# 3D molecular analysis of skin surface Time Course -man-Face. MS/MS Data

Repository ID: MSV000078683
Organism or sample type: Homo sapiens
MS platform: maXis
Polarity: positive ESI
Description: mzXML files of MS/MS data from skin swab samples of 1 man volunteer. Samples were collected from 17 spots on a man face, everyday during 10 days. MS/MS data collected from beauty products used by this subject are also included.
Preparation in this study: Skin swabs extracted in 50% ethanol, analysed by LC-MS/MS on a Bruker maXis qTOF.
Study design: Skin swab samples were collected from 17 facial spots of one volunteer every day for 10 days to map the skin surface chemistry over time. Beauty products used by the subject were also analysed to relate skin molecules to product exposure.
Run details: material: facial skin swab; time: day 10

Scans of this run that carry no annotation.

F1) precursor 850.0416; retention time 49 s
**LARGE** 807.9970,850.0312,658.9932,543.9402,297.9149,639.2027,809.0112,339.9292,469.9768,457.9859,226.9039,125.9838,205.0982,315.8622,299.9279,360.9252,236.9604,341.8989,328.1547,553.6475,675.9829,694.0523

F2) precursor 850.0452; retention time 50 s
**LARGE** 850.0432,808.0103,348.9640,368.9703,763.1746,583.9652,234.9517,736.2115,162.0429,565.5588,809.0314,228.9019,227.9243,328.9626,655.9870,523.9672,319.9261,228.9350,379.0005,655.8443,359.9539,734.1609

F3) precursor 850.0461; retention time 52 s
**LARGE** 807.9854,850.0468,175.9860,339.9525,300.9732,411.9517,324.3548,675.9878,410.1479,696.9901,243.9413,211.9526,621.5682,227.0838,451.9660,635.9410,319.9283,503.9749,623.2764,804.1221,676.0330,482.0176

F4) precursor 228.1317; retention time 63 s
**LARGE** 183.1229,166.9541,132.1333,133.1029,166.0117,226.0681,207.9755,191.1875,194.0519,116.0735,143.9633
**SMALL** 172.8324

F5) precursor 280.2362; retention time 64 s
**LARGE** 149.0225,121.0884,182.9856,209.1194,263.0168,166.0835,263.2299,136.0698,119.0450,221.8683,234.0739
**SMALL** 262.0687,191.8127

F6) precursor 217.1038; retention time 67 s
**LARGE** 217.1005,215.0905,116.9414,200.9182,125.0962,215.1348,96.0202,121.0644,123.0808
**SMALL** 116.1112,186.1479

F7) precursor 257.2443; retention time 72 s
**LARGE** 216.9304,257.2437,135.1127,186.9429,149.1288,215.0233,219.2148,195.1792,121.1059,195.9167,125.0917,237.2193,161.1447,123.1183,234.9455,255.2889,218.9048,191.9753
**SMALL** 196.1759

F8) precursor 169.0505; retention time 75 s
**LARGE** 169.0492,141.0480,104.0589,123.0167,134.9507,84.9590,130.9645,153.1242,116.9715,149.0218

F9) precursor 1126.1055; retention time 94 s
**LARGE** 205.0936,922.0149,188.0714,189.0703,943.9894,206.0976,630.8968,923.0222,94.0856,887.0973,143.0740,227.0717,678.0327,132.0853,209.0792,209.1153,621.4144,789.9930,146.0629,114.1007,207.1412,735.1967

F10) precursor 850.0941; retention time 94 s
**LARGE** 807.9956,236.9481,809.0015,675.9935,217.0126,655.9844,194.0132,722.5267,783.9715,600.1609,356.9282,153.0086,790.9801,406.4720,543.9586,459.9941,291.1857,444.9904,695.9567,328.9699,349.9611,471.9678

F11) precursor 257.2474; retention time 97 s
**LARGE** 219.2089,76.0357,149.1334,167.1453,195.9167,232.0229,187.1743,171.0733,135.1126,139.1399,231.9350,113.0930,153.1267,221.1129,164.9210,125.0917,125.9837,157.0802,232.1624,237.2268,255.1298,181.1540

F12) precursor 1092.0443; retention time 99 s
**LARGE** 943.9929,834.4964,171.0622,161.0184,943.9511,959.9723,787.9329,907.9960,881.8527,893.5464,799.2810,447.2140,787.6591,944.0490,175.0347,1060.2264,249.0564
**SMALL** 167.0699,834.2147,1079.5610,769.6320

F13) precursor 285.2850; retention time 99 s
**LARGE** 177.1793,238.9713,151.1481,171.1150,207.2041,205.1864,209.1511,251.0234,243.2287,209.1943,197.1304,219.2112,215.1372,240.9259,283.2658,267.2362

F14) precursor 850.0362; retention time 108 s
**LARGE** 807.9796,807.9954,359.9576,563.9669,850.0385,411.9312,671.9154,160.0778,250.0657,245.9503,759.4346,320.9012,458.9914,791.2661,808.0139,524.0126,303.2736,331.1683,306.9831,543.9596,808.2357,811.0276

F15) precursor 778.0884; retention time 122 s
**LARGE** 736.0331,653.8323,612.5353,736.0710,401.9503,266.1473,485.9975,542.2144,214.9445,717.4850,326.9874,299.1320,562.9678,549.4227,389.9153,227.9453,670.7036,778.0864
**SMALL** 542.7058,543.5268,83.8810

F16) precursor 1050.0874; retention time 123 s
**LARGE** 129.0545,829.9324,881.2446,492.8976,431.7437,289.2227,679.3188,201.0989,789.9683,951.0522,132.1151,999.7314,817.2181,281.0528,832.5605,923.0397,943.9797,396.9544,630.4421,956.5597,1032.4669
**SMALL** 1006.9752

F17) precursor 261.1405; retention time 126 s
**LARGE** 261.1429,132.1025,198.1129,130.0518,159.0922,116.0757,162.1342,208.8117,133.0271,243.1523,243.2367,212.1177,128.0721,105.0746,142.0522,223.1093,241.1546,199.1252,198.9848,219.9308,181.0925,234.9578

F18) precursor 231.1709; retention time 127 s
**LARGE** 229.1592,229.1156,183.1100,211.1109,116.0704,185.1574,212.9765,185.1160,138.1278,213.0753,90.0940,229.2136,164.0608,195.1541,169.1420,167.1033,184.1140,228.2187,110.1032,109.1010,164.9248,172.0587

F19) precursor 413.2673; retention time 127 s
**LARGE** 413.2723,398.2319,201.0507,368.2288,377.1891,243.0839,255.1394,273.1707,264.1218,383.0601,353.0169
**SMALL** 243.1103

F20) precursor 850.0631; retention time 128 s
**LARGE** 808.0013,809.0109,848.1490,591.4210,117.8819,149.9758,319.9250,555.4514,273.0951,134.1059,655.9663,228.9078,324.9283,435.1577,619.1784,451.9572,545.9515,743.6010,808.3204,340.9204,683.1779,346.9627

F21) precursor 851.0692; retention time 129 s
**LARGE** 808.0104,453.1044,259.9495,271.9417,809.0316,176.0683,664.3217,675.9754,662.6862,676.7214,563.9784,670.7598,684.3589,750.4875,806.8720,326.1383,555.0150,598.5670,339.9323,772.7708,802.8348,705.6769

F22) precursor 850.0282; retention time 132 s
**LARGE** 807.9941,205.8369,501.0119,847.8416,209.9433,411.9512,675.9734,472.9408,383.9604,563.9738,848.3574,847.1231,523.9304,248.9118,458.9315,595.1149,660.9763,847.3259,412.9537,236.9540,298.9529,460.9760

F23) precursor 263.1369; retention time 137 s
**LARGE** 261.1274,224.1480,152.0769,204.9185,116.0714,170.0583,219.1404,252.0430,120.0678,188.0767,261.1022,216.1104,247.2442,220.0813,244.1681,174.9530,142.0497,168.0205,157.1301,201.1213,198.1153,261.1892

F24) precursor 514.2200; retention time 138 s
**LARGE** 235.0953,286.1169,512.2414,438.5272,501.2261,110.0719,243.0529,284.1643,363.1441,229.1127,287.1615,512.4817,389.1729,446.2170,469.5666,496.4962,426.7005,482.5331,225.1055,431.1191,511.8106,441.1820

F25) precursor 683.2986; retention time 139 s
**LARGE** 683.3019,665.3124,638.0854,127.0358,678.2914,679.8162,570.1400,662.6097,604.5911,238.1197,482.3144,636.3572,679.6086,359.0292,205.1122,679.9667,183.1121,549.2535,680.8960,368.2326,647.6077,681.6337

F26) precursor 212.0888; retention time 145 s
**LARGE** 134.9438,191.9450,125.9948,170.0310,196.9907,107.0814,197.1500,195.1291,175.1031,177.9484,153.0799,171.8160
**SMALL** 97.8583

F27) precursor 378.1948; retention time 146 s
**LARGE** 110.0656,318.8188,279.8293,292.1339,190.1074,354.1734,376.1191,103.0039,135.0826,367.2098,281.0659,178.0892,221.0952,175.1110,229.1729,376.1635,317.0870,346.0883,216.1074,261.1584,339.2247,378.1952

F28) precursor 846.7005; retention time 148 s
**LARGE** 130.0687,843.3450,740.8142,845.1379,829.6738,843.7960,247.9458,753.2332,557.2261,742.8199,843.6029,486.2169,177.0522,337.9357,538.2592,807.4382,807.9796,386.1790,751.0989,321.1010,809.0018,842.3802

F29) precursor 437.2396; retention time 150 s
**LARGE** 437.2349,382.9746,294.1786,157.0902,345.1486,227.1347,371.7357,373.6915,435.3571,110.0824,165.1128,285.0978,411.1965,144.9992,406.9015,185.1269,244.1962,370.8920,116.0714,435.1911,223.0944,187.0845

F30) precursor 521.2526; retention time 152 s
**LARGE** 521.2601,518.6201,447.8414,491.6565,518.5869,488.5941,518.2841,319.2242,455.1703,277.1789,442.9019,471.9417,494.4495,516.7529,366.2418,498.4834,304.0991,487.2533,498.9914,228.1407,413.7227,110.0714

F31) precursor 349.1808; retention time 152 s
**LARGE** 349.1844,185.0785
**SMALL** 339.1844,234.1774,287.0906,149.0146,335.7220,327.1853,336.1707,186.0874,288.1708,341.1299,104.0575,205.0097,275.1282,347.1963,282.1147,154.0659,272.1388,325.2010,214.1370,309.1664

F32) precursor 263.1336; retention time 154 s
**LARGE** 116.0723,263.1302,120.0780,106.0705,229.2029,237.7482,261.1307,132.1058,248.1682,138.9873,103.0544,243.1273,199.1110,218.9606,258.9237,184.1532,207.1124,243.0621,245.8690,110.1032,205.0845,116.0885

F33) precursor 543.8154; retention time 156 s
**LARGE** 543.8090,543.8195,518.2244,132.1013,527.5906,480.9605,541.9271,353.1741,403.2322,477.2184,265.1353,473.7291,540.7093,358.1549,359.1764,480.4798,482.2708,478.2468,480.2841,496.2967,366.1275,454.2451

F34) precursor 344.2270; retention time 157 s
**LARGE** 215.0989,327.1935,214.1236,246.1516,133.0615,337.6978,342.2262,231.0659,283.1418,288.0660,301.1165,152.0744,251.0486,98.0947,300.1862,227.0966,163.0731,282.1775,177.1137,187.1089,247.1224,294.0454

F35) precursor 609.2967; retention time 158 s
**LARGE** 606.8738,460.1988,160.0853,265.0186,502.5860,607.6488,486.7744,525.1750,487.7497,493.7371,116.0735,337.0873,606.9915,606.8248,431.1521,555.0669,591.1162,341.9980,544.2276,607.3303,607.5948,607.7224

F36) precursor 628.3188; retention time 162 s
**LARGE** 628.3188,624.0858,606.5989,129.1079,334.1628,409.1605
**SMALL** 493.5732,480.2294,548.7637,626.3203,573.9432,209.1423,427.2554,141.1024,465.2934,393.2272,461.2452,604.7817,241.1328,345.2333,352.1626,385.1546

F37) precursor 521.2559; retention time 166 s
**LARGE** 521.2573,518.2822,389.1453,425.1969,512.6031,466.8920,502.2067
**SMALL** 400.2560,504.3141,223.0676,343.2025,131.1263,136.0814,386.1906,110.0761,439.9662,218.0516,498.4582,519.2078,273.1510,512.2833,516.2461

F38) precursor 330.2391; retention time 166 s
**LARGE** 171.1489,173.1238,199.1412,108.0557,213.1604,200.1447,154.0986,315.1901,141.0599,255.1617,269.1337,132.0830,144.0827,231.1627,313.2215,201.1523,219.1367,222.8714,287.2862,288.1369,127.1121,175.0741

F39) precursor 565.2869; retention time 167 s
**LARGE** 565.2823,447.7485,534.6265,521.2557,557.7850,235.1804,487.2355,563.0385,381.1460,455.8413,192.1049,484.9536,235.7760,256.1291,563.7282,167.0930,250.1034,467.2318,221.1100,352.1498
**SMALL** 478.2318,325.1292

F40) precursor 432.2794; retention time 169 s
**LARGE** 415.2535,133.0865,416.2728,432.2804,399.9136,268.1250,199.1419,429.2118,402.2055,228.1195,426.2317,292.1134,176.0926,315.1618,129.0989,191.0883,205.1781,353.2300,418.5132,132.0784,430.2386,270.1527

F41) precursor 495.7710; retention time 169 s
**LARGE** 443.2540,487.2661,283.1484,443.7497,490.8930,494.2612,484.9711,460.4848,434.2488,104.0549,420.7393,277.1224,436.9738,445.7334,217.0945,493.9891,393.7132,169.8623,394.2236,488.7478,479.9568,155.0860

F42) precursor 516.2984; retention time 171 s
**LARGE** 499.2708,516.2938,427.7986,498.2003,239.0757,213.0722,438.7437,457.1891,514.4702,406.1546,257.0631,362.6547,457.1465,503.2641,509.2334,513.9376,514.6237,171.0524,185.1284,262.1265,495.2061,513.2791

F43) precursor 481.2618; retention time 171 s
**LARGE** 481.2633,477.4267,282.1813,346.8661,365.7122,313.1052,455.9983,324.1181,269.0807,471.5782
**SMALL** 462.2845,382.7133,157.0926,180.0386,312.1234,351.1420,112.0940,463.1964,285.1110,380.4312,298.1137,379.3683

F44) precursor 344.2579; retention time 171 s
**LARGE** 213.1590,187.1395,342.2389,215.1412,342.1953,117.1373,216.1453,311.6805,331.1789,338.1732,229.1545,245.1853,279.0872,211.1331,185.1788,260.7909,325.0968,151.0721,214.1573,232.1168,85.8658,243.1800

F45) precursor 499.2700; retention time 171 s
**LARGE** 443.7522,261.1285,449.9283,291.2024,200.0275,270.1297,203.9934,416.2239,495.4719,441.2694,153.0355,494.5774,287.1512,349.2016,198.0787,411.2405,103.0826,173.1150,464.2250,491.7178,214.0317,226.1073

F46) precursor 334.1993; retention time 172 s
**LARGE** 160.1319,201.1182,316.1877,274.1122,173.1307,332.2301,248.1619,309.7089,155.1181,314.0956,189.0413,219.1435,307.1050,132.1001,173.0862,202.1216,247.1641,205.1008,334.2036,103.0564,332.1724,192.1297

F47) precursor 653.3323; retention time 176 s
**LARGE** 653.3326,233.1094,649.3914,651.3049,634.3000,157.1000
**SMALL** 586.3156,268.2129,112.9215,378.6669,556.6055,360.1386,556.9907,602.2049,196.0503,571.1904,633.3680,651.0082,159.0619,525.3115,110.0739,570.1539

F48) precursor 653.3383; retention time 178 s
**LARGE** 653.3328
**SMALL** 582.6157,543.2714,432.1030,649.6863,640.8233,489.6503,642.6535,645.8462,120.0176,517.3093,624.6230,189.9812,217.1268,351.1309,623.5988,637.3315,650.3100,259.1095,565.9655,635.5239,650.6271

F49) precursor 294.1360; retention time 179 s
**LARGE** 294.1318,271.1088,145.1070,121.1015,231.1173,260.0844,262.1685,274.1090,237.0858,131.0534,175.0399,177.1104,249.1097,141.0882,175.0794,254.0533,292.1176,292.1781,190.9700,110.0969,256.1768
**SMALL** 275.1447

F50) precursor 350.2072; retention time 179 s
**LARGE** 185.1248,133.0822,278.1273,191.1214,243.1335,169.0152,207.0293,304.1406,328.1291,120.0852,265.1287,344.1028,158.1371,237.1272,134.0367,147.0459,293.1758,238.2149,316.1414,188.0685,287.1749,143.1144

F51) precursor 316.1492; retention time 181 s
**LARGE** 316.1508,142.0639,189.1126,269.1405,301.1591,154.1233,277.2293,188.0658,235.1251,261.0804,264.0474,159.0896,120.0787,155.1009,269.0743,279.1871
**SMALL** 283.1686,232.7784,91.9988,167.0724,144.0851,301.1180

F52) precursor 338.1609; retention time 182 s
**LARGE** 338.1617
**SMALL** 224.1211,154.0887,281.2027,202.0934,189.1153,104.0387,291.1720,327.1704,120.0808,129.1238,143.1192,203.0667,208.1046,255.1013,255.1331,281.1593,205.0923,85.0765,115.0444,336.1640,336.1050

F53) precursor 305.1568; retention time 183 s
**LARGE** 238.0807,139.0361,220.0658,127.0335,247.1533,98.0197,260.1099,121.0469,141.0527,165.1050,166.0378,99.0471,207.0894,255.1170,200.0625,239.0849,296.2781,289.1072,100.0220,129.0401,145.0998,272.1583

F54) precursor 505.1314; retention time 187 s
**LARGE** 502.2552,426.2566,133.0524,483.7406,211.1738,499.5388,500.0505,499.2808,501.7641,503.2576,205.0981,459.4563,382.2232,502.7646,229.1609,457.4492,158.0934,243.1491,392.1942,112.0435,314.8088,183.0799

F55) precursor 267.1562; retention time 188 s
**LARGE** 267.1563,265.1424
**SMALL** 149.0900,215.1314,139.1588,163.1469,249.1140,265.1061,141.0670,173.0575,227.0965,85.0526,221.2344,105.0726,165.1767,233.1947,203.1559,166.1245,208.1420,233.1521,209.1108,226.8918

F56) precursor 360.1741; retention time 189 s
**LARGE** 360.1756,199.1801
**SMALL** 358.2726,227.1707,267.0737,251.1520,144.0828,209.1541,231.8897,106.0747,322.8940,133.0902,243.1027,117.8623,350.6838,287.1515,211.1391,357.7334,357.1727,240.1636,341.2294,197.1194

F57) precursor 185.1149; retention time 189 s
**LARGE** 185.1142,183.0956,114.9527,109.1011,183.1365,142.1221,145.1024,167.1086,125.0161,139.1072,119.9610,121.1016,141.9502,151.0258,170.0052
**SMALL** 172.0928,166.8848

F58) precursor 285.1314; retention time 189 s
**LARGE** 285.1324,283.1563,243.2299,120.0788,195.1793,283.2157,121.1060,185.1351,193.0856,269.1333,138.1230,154.1383,144.9945,224.2107,283.0717,165.0464,265.1483,266.0728
**SMALL** 139.1072,97.9903,242.1262

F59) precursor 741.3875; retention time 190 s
**LARGE** 741.3907
**SMALL** 399.1860,737.6327,738.7142,717.2881,731.4833,662.8920,739.0333,619.6544,738.4164,738.8981,215.1198,300.0623,374.4384,376.1657,705.3536,739.6340,214.9242,608.3112,736.3143,166.1041,668.6694

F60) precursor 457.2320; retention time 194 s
**LARGE** 457.2332,428.2597,455.4247,446.7490,453.7273,446.2418,362.1924,259.1158,455.2652
**SMALL** 273.1376,136.0744,327.2104,341.1149,361.2007,173.0757,287.1410,448.6584,447.2472,367.1905,371.1752,438.7436,233.1458

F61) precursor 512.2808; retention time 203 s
**LARGE** 129.1012,393.2628,488.5894,503.2699,187.1089,503.7331,322.2037,327.1671,509.2829,493.9182,424.7578,239.1496,313.1616,343.1730,213.0810,471.7469,501.7829,132.0875,438.2394,350.1917,233.0730,455.8582

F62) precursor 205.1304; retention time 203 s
**LARGE** 205.1306
**SMALL** 166.0962,163.1137,145.0614,179.1211,156.0218,178.1176,202.9601,169.1212,180.1615

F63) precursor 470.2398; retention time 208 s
**LARGE** 470.2397
**SMALL** 464.8171,467.7747,275.1479,458.7695,415.2137,437.8563,448.7520,466.4835,144.0110,191.0936,319.1565,385.1586,316.3572,347.1683,428.1693,304.1718,110.0677,243.1194,99.0432,230.1077,403.1960
